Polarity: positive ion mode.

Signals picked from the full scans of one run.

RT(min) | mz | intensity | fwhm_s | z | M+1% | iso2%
0.06 | 115.958 | 7.1e0 | 3 | - | - | -
0.06 | 139.038 | 5.1e0 | 3 | - | - | -
0.07 | 111.027 | 1.2e1 | 4 | - | - | -
0.07 | 139.013 | 5.1e0 | 3 | - | - | -
0.08 | 117.935 | 2.3e1 | 12 | - | - | -
0.10 | 158.968 | 8.0e1 | 37 | - | - | -
0.10 | 156.966 | 5.1e0 | 5 | - | - | -
0.11 | 135.954 | 1.4e1 | 4 | - | - | -
0.12 | 128.958 | 3.9e1 | 6 | - | - | -
0.12 | 118.941 | 8.7e0 | 7 | - | - | -
0.12 | 107.946 | 7.9e0 | 6 | - | - | -
0.12 | 165.080 | 4.5e0 | 5 | - | - | -
0.13 | 114.078 | 2.5e1 | 5 | - | - | -
0.13 | 115.966 | 4.1e0 | 4 | - | - | -
0.14 | 182.984 | 8.1e0 | 4 | - | - | -
0.16 | 112.960 | 1.2e1 | 7 | - | - | -
0.18 | 130.972 | 4.8e1 | 5 | - | - | -
0.18 | 128.950 | 2.7e1 | 4 | - | - | -
0.18 | 156.960 | 6.1e0 | 4 | - | - | -
0.20 | 146.958 | 7.1e0 | 4 | - | - | -
0.21 | 137.963 | 4.1e0 | 5 | - | - | -
0.22 | 139.041 | 5.1e0 | 3 | - | - | -
0.23 | 153.968 | 3.0e0 | 5 | - | - | -
0.23 | 270.903 | 2.0e0 | 4 | - | - | -
0.24 | 184.994 | 6.1e0 | 4 | - | - | -
0.24 | 101.046 | 3.0e0 | 6 | - | - | -
0.25 | 143.962 | 2.0e1 | 4 | - | - | -
0.25 | 114.977 | 1.1e1 | 2 | - | - | -
0.25 | 155.008 | 8.1e0 | 5 | - | - | -
0.26 | 258.902 | 7.1e0 | 4 | - | - | -
0.30 | 114.969 | 7.1e0 | 5 | - | - | -
0.30 | 128.958 | 4.3e1 | 7 | - | - | -
0.30 | 149.048 | 1.1e1 | 5 | - | - | -
0.30 | 139.034 | 8.1e0 | 4 | - | - | -
0.31 | 186.962 | 2.7e1 | 5 | - | - | -
0.32 | 117.941 | 2.4e1 | 10 | - | - | -
0.32 | 195.928 | 1.0e1 | 4 | - | - | -
0.33 | 140.967 | 6.1e0 | 5 | - | - | -
0.34 | 148.944 | 2.0e0 | 5 | - | - | -
0.35 | 130.971 | 4.5e1 | 5 | - | - | -
0.36 | 145.931 | 2.2e1 | 2 | - | - | -
0.36 | 142.968 | 1.7e1 | 5 | - | - | -
0.37 | 114.976 | 9.9e0 | 4 | - | - | -
0.38 | 135.950 | 1.4e1 | 6 | - | - | -
0.38 | 297.079 | 6.1e0 | 3 | - | - | -
0.38 | 111.963 | 3.0e0 | 3 | - | - | -
0.39 | 258.894 | 1.0e1 | 4 | - | - | -
0.39 | 140.989 | 4.1e0 | 4 | - | - | -
0.42 | 111.981 | 9.0e0 | 7 | - | - | -
0.42 | 153.959 | 4.1e0 | 4 | - | - | -
0.44 | 186.962 | 2.7e1 | 4 | - | - | -
0.44 | 139.990 | 6.1e0 | 3 | - | - | -
0.46 | 114.977 | 1.0e1 | 6 | - | - | -
0.46 | 115.969 | 8.1e0 | 3 | - | - | -
0.47 | 281.066 | 6.1e0 | 4 | - | - | -
0.47 | 126.950 | 4.1e0 | 5 | - | - | -
0.47 | 128.958 | 3.5e1 | 7 | - | - | -
0.48 | 113.968 | 5.1e1 | 6 | - | - | -
0.48 | 102.097 | 6.1e0 | 5 | - | - | -
0.48 | 301.876 | 3.0e0 | 4 | - | - | -
0.50 | 130.970 | 5.2e1 | 12 | - | - | -
0.50 | 213.948 | 2.0e0 | 5 | - | - | -
0.51 | 117.936 | 2.0e1 | 3 | - | - | -
0.52 | 154.992 | 6.5e0 | 3 | - | - | -
0.52 | 102.102 | 3.0e0 | 3 | - | - | -
0.53 | 163.956 | 1.0e1 | 5 | - | - | -
0.56 | 159.971 | 9.1e0 | 4 | - | - | -
0.57 | 145.935 | 2.5e1 | 9 | - | - | -
0.57 | 163.952 | 8.1e0 | 6 | - | - | -
0.57 | 114.067 | 6.9e0 | 5 | - | - | -
0.57 | 131.935 | 5.1e0 | 3 | - | - | -
0.58 | 149.044 | 1.5e1 | 4 | - | - | -
0.59 | 154.999 | 6.1e0 | 5 | - | - | -
0.60 | 139.970 | 1.0e1 | 5 | - | - | -
0.62 | 101.047 | 4.1e0 | 7 | - | - | -
0.63 | 143.958 | 1.7e1 | 8 | - | - | -
0.63 | 111.985 | 4.1e0 | 3 | - | - | -
0.64 | 408.772 | 4.1e0 | 5 | - | - | -
0.65 | 114.971 | 1.2e1 | 4 | - | - | -
0.65 | 142.963 | 9.9e0 | 3 | - | - | -
0.66 | 107.083 | 4.1e0 | 3 | - | - | -
0.68 | 146.170 | 3.3e1 | 5 | - | - | -
0.69 | 110.267 | 1.4e1 | 2 | - | - | -
0.70 | 130.027 | 5.0e1 | 3 | - | - | -
0.71 | 643.873 | 7.8e1 | 3 | - | - | -
0.71 | 1014.763 | 7.1e0 | 3 | - | - | -
0.72 | 100.027 | 6.7e1 | 2 | - | - | -
0.72 | 123.045 | 5.0e1 | 4 | - | - | -
0.72 | 117.947 | 4.4e1 | 4 | - | - | -
0.72 | 222.912 | 3.3e1 | 3 | - | - | -
0.72 | 153.039 | 2.3e1 | 4 | - | - | -
0.72 | 267.940 | 1.8e1 | 4 | - | - | -
0.77 | 1031.553 | 6.9e1 | 4 | - | - | -
0.79 | 210.892 | 8.7e1 | 2 | - | - | -
0.79 | 1034.532 | 6.5e1 | 3 | - | - | -
0.85 | 120.069 | 5.0e1 | 3 | - | - | -
0.86 | 446.759 | 3.7e1 | 4 | - | - | -
0.87 | 118.089 | 4.7e1 | 3 | - | - | -
0.88 | 176.899 | 2.6e1 | 3 | - | - | -
0.92 | 265.021 | 5.7e1 | 7 | - | - | -
0.93 | 115.040 | 3.3e1 | 5 | - | - | -
0.94 | 279.055 | 9.6e1 | 4 | - | - | -
0.94 | 161.099 | 5.2e1 | 6 | - | - | -
0.94 | 134.048 | 5.0e1 | 7 | - | - | -
0.94 | 432.178 | 4.3e1 | 3 | - | - | -
0.95 | 1408.443 | 7.6e1 | 3 | - | - | -
0.95 | 133.062 | 3.9e1 | 7 | - | - | -
0.95 | 577.117 | 3.1e1 | 4 | - | - | -
0.96 | 414.056 | 5.0e1 | 4 | - | - | -
0.96 | 157.022 | 3.5e1 | 4 | - | - | -
0.96 | 836.147 | 7.1e1 | 5 | - | - | -
0.96 | 839.170 | 3.5e1 | 3 | - | - | -
0.98 | 837.149 | 6.3e1 | 5 | - | - | -
1.01 | 105.110 | 9.1e0 | 9 | - | - | -
1.01 | 463.069 | 2.8e1 | 3 | - | - | -
1.02 | 106.054 | 7.1e0 | 5 | - | - | -
1.03 | 495.012 | 3.9e1 | 4 | - | - | -
1.04 | 102.056 | 1.3e1 | 3 | - | - | -
1.05 | 128.954 | 1.9e1 | 4 | - | - | -
1.05 | 143.034 | 1.3e1 | 6 | - | - | -
1.07 | 152.063 | 6.1e0 | 3 | - | - | -
1.07 | 113.969 | 2.2e1 | 6 | - | - | -
1.07 | 177.957 | 1.0e1 | 6 | - | - | -
1.08 | 277.039 | 7.9e1 | 4 | - | - | -
1.11 | 104.109 | 9.7e1 | 5 | - | - | -
1.11 | 350.008 | 1.2e1 | 2 | - | - | -
1.11 | 114.978 | 8.1e0 | 3 | - | - | -
1.11 | 201.097 | 3.0e0 | 4 | - | - | -
1.12 | 230.997 | 1.6e1 | 3 | - | - | -
1.12 | 111.028 | 1.3e1 | 4 | - | - | -
1.12 | 281.070 | 6.1e0 | 4 | - | - | -
1.13 | 111.052 | 4.1e0 | 6 | - | - | -
1.14 | 247.039 | 2.2e1 | 3 | - | - | -
1.15 | 565.021 | 3.0e0 | 3 | - | - | -
1.17 | 349.977 | 7.1e0 | 6 | - | - | -
1.18 | 495.007 | 1.9e1 | 5 | - | - | -
1.18 | 144.987 | 4.1e0 | 6 | - | - | -
1.19 | 115.039 | 2.3e1 | 6 | - | - | -
1.19 | 215.975 | 5.1e0 | 4 | - | - | -
1.20 | 113.970 | 2.8e1 | 7 | - | - | -
1.20 | 127.042 | 2.0e1 | 4 | - | - | -
1.23 | 139.025 | 1.1e1 | 6 | - | - | -
1.23 | 104.107 | 4.9e1 | 3 | - | - | -
1.23 | 114.964 | 8.9e0 | 3 | - | - | -
1.23 | 131.933 | 5.1e0 | 4 | - | - | -
1.23 | 120.059 | 3.0e0 | 4 | - | - | -
1.24 | 152.059 | 4.6e1 | 5 | - | - | -
1.24 | 217.948 | 1.0e1 | 2 | - | - | -
1.24 | 261.002 | 9.1e0 | 3 | - | - | -
1.24 | 128.035 | 6.1e0 | 4 | - | - | -
1.25 | 383.081 | 2.3e1 | 5 | - | - | -
1.25 | 149.043 | 9.1e0 | 5 | - | - | -
1.25 | 306.041 | 8.8e0 | 9 | - | - | -
1.27 | 102.098 | 6.1e0 | 5 | - | - | -
1.28 | 163.094 | 1.1e1 | 6 | - | - | -
1.28 | 550.960 | 3.0e0 | 3 | - | - | -
1.29 | 127.042 | 1.8e1 | 10 | - | - | -
1.29 | 109.035 | 5.1e0 | 3 | - | - | -
1.29 | 101.028 | 2.3e1 | 2 | - | - | -
1.30 | 207.072 | 4.1e0 | 4 | - | - | -
1.30 | 129.975 | 3.0e0 | 4 | - | - | -
1.31 | 104.108 | 3.2e1 | 4 | - | - | -
1.31 | 148.065 | 2.6e1 | 2 | - | - | -
1.31 | 114.074 | 1.3e1 | 6 | - | - | -
1.32 | 298.974 | 7.1e0 | 3 | - | - | -
1.33 | 158.971 | 2.9e1 | 12 | - | - | -
1.33 | 130.970 | 2.6e1 | 6 | - | - | -
1.33 | 118.941 | 5.1e0 | 7 | - | - | -
1.34 | 141.967 | 4.9e1 | 8 | - | - | -
1.34 | 127.048 | 1.5e1 | 4 | - | - | -
1.34 | 129.045 | 7.6e0 | 3 | - | - | -
1.35 | 143.044 | 2.9e1 | 5 | - | - | -
1.35 | 373.979 | 6.0e0 | 6 | - | - | -
1.36 | 113.970 | 2.8e1 | 4 | - | - | -
1.36 | 245.024 | 9.1e0 | 4 | - | - | -
1.36 | 349.969 | 8.1e0 | 5 | - | - | -
1.36 | 123.017 | 6.1e0 | 4 | - | - | -
1.38 | 157.024 | 2.0e1 | 5 | - | - | -
1.39 | 128.956 | 3.3e1 | 12 | - | - | -
1.39 | 322.087 | 2.2e1 | 7 | - | - | -
1.39 | 185.944 | 7.1e0 | 6 | - | - | -
1.39 | 351.937 | 7.1e0 | 4 | - | - | -
1.40 | 114.974 | 1.2e1 | 10 | - | - | -
1.40 | 141.964 | 4.5e1 | 5 | - | - | -
1.40 | 104.057 | 3.9e1 | 4 | - | - | -
1.40 | 143.036 | 2.1e1 | 3 | - | - | -
1.40 | 299.972 | 8.1e0 | 3 | - | - | -
1.40 | 161.060 | 5.2e0 | 4 | - | - | -
1.41 | 104.054 | 3.4e1 | 4 | - | - | -
1.41 | 134.060 | 1.2e1 | 4 | - | - | -
1.41 | 229.155 | 7.1e0 | 3 | - | - | -
1.42 | 133.037 | 8.1e1 | 4 | - | - | -
1.42 | 151.073 | 1.1e1 | 4 | - | - | -
1.42 | 298.987 | 5.1e0 | 6 | - | - | -
1.43 | 241.968 | 5.6e0 | 6 | - | - | -
1.45 | 128.953 | 2.1e1 | 6 | - | - | -
1.45 | 130.972 | 2.6e1 | 4 | - | - | -
1.46 | 281.049 | 1.2e1 | 3 | - | - | -
1.47 | 222.070 | 8.8e1 | 4 | - | - | -
1.47 | 405.989 | 7.2e1 | 2 | - | - | -
